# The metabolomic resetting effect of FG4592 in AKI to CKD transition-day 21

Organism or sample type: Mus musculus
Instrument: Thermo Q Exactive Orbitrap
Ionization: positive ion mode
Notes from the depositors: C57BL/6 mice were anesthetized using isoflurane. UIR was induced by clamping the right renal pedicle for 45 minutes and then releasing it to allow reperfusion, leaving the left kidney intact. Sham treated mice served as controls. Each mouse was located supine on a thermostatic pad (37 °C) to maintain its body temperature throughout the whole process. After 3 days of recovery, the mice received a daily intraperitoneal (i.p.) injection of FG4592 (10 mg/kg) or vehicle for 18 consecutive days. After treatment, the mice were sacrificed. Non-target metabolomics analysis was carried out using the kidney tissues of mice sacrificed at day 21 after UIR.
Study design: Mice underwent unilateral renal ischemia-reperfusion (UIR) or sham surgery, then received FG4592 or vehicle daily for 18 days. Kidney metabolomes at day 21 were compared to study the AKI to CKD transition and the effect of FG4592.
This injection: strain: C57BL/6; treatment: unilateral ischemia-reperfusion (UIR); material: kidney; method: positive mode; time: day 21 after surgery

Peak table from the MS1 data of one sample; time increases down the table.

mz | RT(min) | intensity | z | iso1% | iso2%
353.2 | 12.10 | 3.3e5 | - | - | -
313.3 | 12.10 | 2.8e5 | - | - | -
160.1 | 12.10 | 2.3e5 | - | - | -
162.1 | 12.10 | 1.9e5 | - | - | -
211.1 | 12.10 | 1.7e5 | - | - | -
208.1 | 12.10 | 1.6e5 | - | - | -
119.1 | 12.12 | 2.1e5 | - | - | -
119.1 | 12.12 | 1.9e5 | - | - | -
339.2 | 12.15 | 1.6e6 | 1 | 23 | -
363.3 | 12.15 | 8.7e5 | - | - | -
406.4 | 12.15 | 6.8e5 | - | - | -
450.4 | 12.15 | 5.3e5 | - | - | -
508.4 | 12.15 | 4.5e5 | - | - | -
520.3 | 12.15 | 2.5e5 | 1 | 37 | -
299.1 | 12.15 | 2.4e5 | - | - | -
122.1 | 12.15 | 2.2e5 | - | - | -
137.1 | 12.15 | 1.9e5 | - | - | -
152.1 | 12.15 | 1.7e5 | - | - | -
102.1 | 12.17 | 2.2e6 | 1 | 7 | -
284.3 | 12.17 | 9.8e5 | 1 | 19 | 19
297.3 | 12.17 | 9.0e5 | - | - | -
120.1 | 12.17 | 8.9e5 | - | - | -
351.2 | 12.17 | 5.6e5 | - | - | -
199.2 | 12.17 | 4.7e5 | - | - | -
114.1 | 12.17 | 4.5e5 | - | - | -
546.3 | 12.17 | 2.3e5 | - | - | -
226.2 | 12.17 | 1.7e5 | - | - | -
132.1 | 12.20 | 4.5e5 | - | - | -
128.1 | 12.20 | 3.8e5 | - | - | -
237.2 | 12.20 | 3.0e5 | - | - | -
206.1 | 12.20 | 2.8e5 | - | - | -
125.1 | 12.20 | 2.7e5 | - | - | -
221.1 | 12.20 | 2.4e5 | - | - | -
98.1 | 12.20 | 2.3e5 | - | - | -
338.3 | 12.20 | 2.2e5 | - | - | -
133.1 | 12.20 | 1.8e5 | - | - | -
163.1 | 12.20 | 1.7e5 | - | - | -
114.1 | 12.22 | 1.3e6 | - | - | -
111.1 | 12.22 | 3.7e5 | - | - | -
224.1 | 12.22 | 3.6e5 | 1 | 25 | -
129.1 | 12.22 | 3.4e5 | - | - | -
183.1 | 12.22 | 2.0e5 | - | - | -
113.0 | 12.25 | 1.8e6 | - | - | -
90.1 | 12.25 | 1.2e6 | - | - | -
142.0 | 12.25 | 1.1e6 | - | - | -
391.3 | 12.25 | 8.6e5 | - | - | -
150.1 | 12.25 | 6.3e5 | - | - | -
498.3 | 12.25 | 5.4e5 | - | - | -
186.1 | 12.25 | 3.0e5 | - | - | -
298.3 | 12.25 | 2.2e5 | - | - | -
132.1 | 12.27 | 2.9e6 | - | - | -
577.5 | 12.27 | 9.1e5 | - | - | -
128.1 | 12.27 | 7.7e5 | - | - | -
90.5 | 12.27 | 7.4e5 | - | - | -
151.1 | 12.27 | 7.2e5 | - | - | -
88.1 | 12.27 | 7.0e5 | - | - | -
277.3 | 12.27 | 6.5e5 | - | - | -
525.4 | 12.27 | 6.2e5 | - | - | -
223.1 | 12.27 | 5.4e5 | - | - | -
110.5 | 12.27 | 4.8e5 | - | - | -
509.3 | 12.27 | 4.1e5 | - | - | -
546.4 | 12.27 | 3.9e5 | - | - | -
160.1 | 12.27 | 3.2e5 | - | - | -
110.1 | 12.27 | 3.2e5 | - | - | -
137.0 | 12.30 | 2.0e6 | 1 | 17 | -
101.1 | 12.30 | 1.5e6 | - | - | -
120.0 | 12.30 | 5.4e5 | 1 | 16 | -
356.3 | 12.30 | 3.4e5 | - | - | -
454.3 | 12.30 | 2.7e5 | - | - | -
132.1 | 12.32 | 2.4e6 | - | - | -
783.6 | 12.32 | 9.4e5 | - | - | -
142.0 | 12.32 | 8.2e5 | - | - | -
338.2 | 12.32 | 7.9e5 | - | - | -
318.3 | 12.32 | 7.4e5 | - | - | -
146.1 | 12.32 | 5.0e5 | - | - | -
92.7 | 12.32 | 4.9e5 | - | - | -
458.2 | 12.32 | 4.1e5 | - | - | -
540.3 | 12.32 | 2.5e5 | - | - | -
122.1 | 12.32 | 2.2e5 | - | - | -
191.1 | 12.32 | 2.2e5 | - | - | -
524.4 | 12.35 | 1.9e6 | - | - | -
438.3 | 12.35 | 1.2e6 | - | - | -
472.4 | 12.35 | 1.1e6 | - | - | -
186.2 | 12.35 | 1.0e6 | - | - | -
156.1 | 12.35 | 9.7e5 | - | - | -
128.1 | 12.35 | 9.4e5 | - | - | -
339.2 | 12.35 | 6.7e5 | - | - | -
508.4 | 12.35 | 5.0e5 | - | - | -
163.0 | 12.35 | 3.6e5 | - | - | -
112.5 | 12.35 | 3.5e5 | - | - | -
121.1 | 12.35 | 3.4e5 | - | - | -
466.3 | 12.35 | 3.4e5 | - | - | -
317.3 | 12.35 | 2.2e5 | - | - | -
558.3 | 12.35 | 2.2e5 | - | - | -
280.2 | 12.37 | 2.9e6 | - | - | -
171.1 | 12.37 | 2.0e6 | 1 | 12 | -
142.0 | 12.37 | 1.3e6 | - | - | -
159.0 | 12.37 | 1.2e6 | - | - | -
84.1 | 12.37 | 8.8e5 | - | - | -
141.1 | 12.37 | 6.5e5 | - | - | -
526.3 | 12.37 | 6.5e5 | 1 | 27 | -
90.5 | 12.37 | 6.3e5 | - | - | -
160.1 | 12.37 | 3.2e5 | - | - | -
185.1 | 12.37 | 3.0e5 | - | - | -
579.3 | 12.37 | 2.5e5 | - | - | -
186.1 | 12.37 | 2.4e5 | - | - | -
169.1 | 12.37 | 2.2e5 | - | - | -
282.3 | 12.37 | 2.2e5 | - | - | -
197.1 | 12.37 | 1.9e5 | - | - | -
118.1 | 12.40 | 3.0e6 | - | - | -
132.1 | 12.40 | 2.6e6 | - | - | -
181.0 | 12.40 | 1.5e6 | - | - | -
104.1 | 12.40 | 1.0e6 | - | - | -
186.1 | 12.40 | 5.1e5 | - | - | -
158.1 | 12.40 | 4.9e5 | - | - | -
269.1 | 12.40 | 4.8e5 | - | - | -
110.5 | 12.40 | 4.0e5 | - | - | -
333.3 | 12.40 | 2.9e5 | - | - | -
99.1 | 12.40 | 1.7e5 | - | - | -
162.1 | 12.40 | 1.7e5 | - | - | -
207.1 | 12.40 | 1.6e5 | - | - | -
341.3 | 12.42 | 2.7e6 | - | - | -
116.1 | 12.42 | 2.5e6 | 1 | 11 | -
219.2 | 12.42 | 1.9e6 | 1 | 20 | -
101.1 | 12.42 | 1.8e6 | - | - | -
113.0 | 12.42 | 1.6e6 | - | - | -
159.0 | 12.42 | 1.2e6 | - | - | -
142.0 | 12.42 | 1.1e6 | - | - | -
123.1 | 12.42 | 9.1e5 | - | - | -
156.1 | 12.42 | 8.5e5 | - | - | -
130.1 | 12.42 | 6.1e5 | - | - | -
539.3 | 12.42 | 5.7e5 | - | - | -
199.2 | 12.42 | 5.3e5 | - | - | -
538.4 | 12.42 | 5.1e5 | - | - | -
601.3 | 12.42 | 3.8e5 | - | - | -
240.2 | 12.42 | 2.9e5 | - | - | -
310.2 | 12.42 | 2.7e5 | - | - | -
317.3 | 12.42 | 2.2e5 | - | - | -
152.1 | 12.42 | 1.9e5 | - | - | -
183.1 | 12.42 | 1.8e5 | - | - | -
139.1 | 12.42 | 1.8e5 | - | - | -
299.1 | 12.42 | 1.6e5 | - | - | -
156.1 | 12.45 | 9.0e5 | - | - | -
140.1 | 12.45 | 6.6e5 | - | - | -
224.1 | 12.45 | 3.9e5 | - | - | -
444.3 | 12.45 | 3.4e5 | - | - | -
181.1 | 12.45 | 2.2e5 | - | - | -
226.2 | 12.45 | 1.7e5 | - | - | -
211.1 | 12.45 | 1.6e5 | - | - | -
156.1 | 12.47 | 1.0e6 | - | - | -
102.1 | 12.47 | 8.4e5 | - | - | -
236.2 | 12.47 | 6.7e5 | - | - | -
300.3 | 12.47 | 6.3e5 | - | - | -
153.0 | 12.47 | 5.5e5 | - | - | -
268.2 | 12.47 | 5.2e5 | - | - | -
131.1 | 12.47 | 5.0e5 | - | - | -
193.0 | 12.47 | 4.1e5 | - | - | -
91.5 | 12.47 | 3.9e5 | - | - | -
129.1 | 12.47 | 2.9e5 | - | - | -
302.3 | 12.50 | 1.3e6 | - | - | -
90.5 | 12.50 | 6.7e5 | - | - | -
136.1 | 12.50 | 6.5e5 | - | - | -
525.4 | 12.50 | 5.6e5 | - | - | -
343.3 | 12.50 | 4.8e5 | - | - | -
697.3 | 12.50 | 4.7e5 | - | - | -
187.1 | 12.50 | 4.4e5 | - | - | -
150.1 | 12.50 | 4.1e5 | - | - | -
121.0 | 12.50 | 3.8e5 | - | - | -
467.3 | 12.50 | 3.8e5 | - | - | -
485.3 | 12.50 | 3.4e5 | - | - | -
111.1 | 12.50 | 3.2e5 | - | - | -
186.1 | 12.50 | 2.8e5 | - | - | -
142.1 | 12.50 | 2.5e5 | - | - | -
205.1 | 12.52 | 1.9e6 | 1 | 17 | -
400.3 | 12.52 | 1.8e6 | - | - | -
113.0 | 12.52 | 1.6e6 | - | - | -
166.1 | 12.52 | 1.5e6 | - | - | -
84.1 | 12.52 | 8.4e5 | - | - | -
258.2 | 12.52 | 3.6e5 | - | - | -
174.1 | 12.52 | 2.8e5 | - | - | -
244.3 | 12.52 | 2.8e5 | - | - | -
282.3 | 12.52 | 2.8e5 | - | - | -
162.1 | 12.52 | 1.8e5 | - | - | -
570.3 | 12.55 | 8.0e5 | 1 | 11 | -
200.1 | 12.55 | 7.4e5 | - | - | -
84.1 | 12.55 | 7.2e5 | - | - | -
89.5 | 12.55 | 5.5e5 | - | - | -
338.3 | 12.55 | 4.8e5 | - | - | -
277.2 | 12.55 | 4.6e5 | - | - | -
235.1 | 12.55 | 4.2e5 | - | - | -
348.3 | 12.55 | 2.7e5 | - | - | -
388.3 | 12.55 | 2.5e5 | - | - | -
155.1 | 12.55 | 1.9e5 | - | - | -
155.1 | 12.55 | 1.6e5 | - | - | -
185.0 | 12.57 | 1.2e6 | - | - | -
132.0 | 12.57 | 6.2e5 | - | - | -
135.1 | 12.57 | 5.9e5 | - | - | -
164.1 | 12.57 | 5.9e5 | - | - | -
284.3 | 12.57 | 4.9e5 | - | - | -
281.2 | 12.57 | 4.2e5 | - | - | -
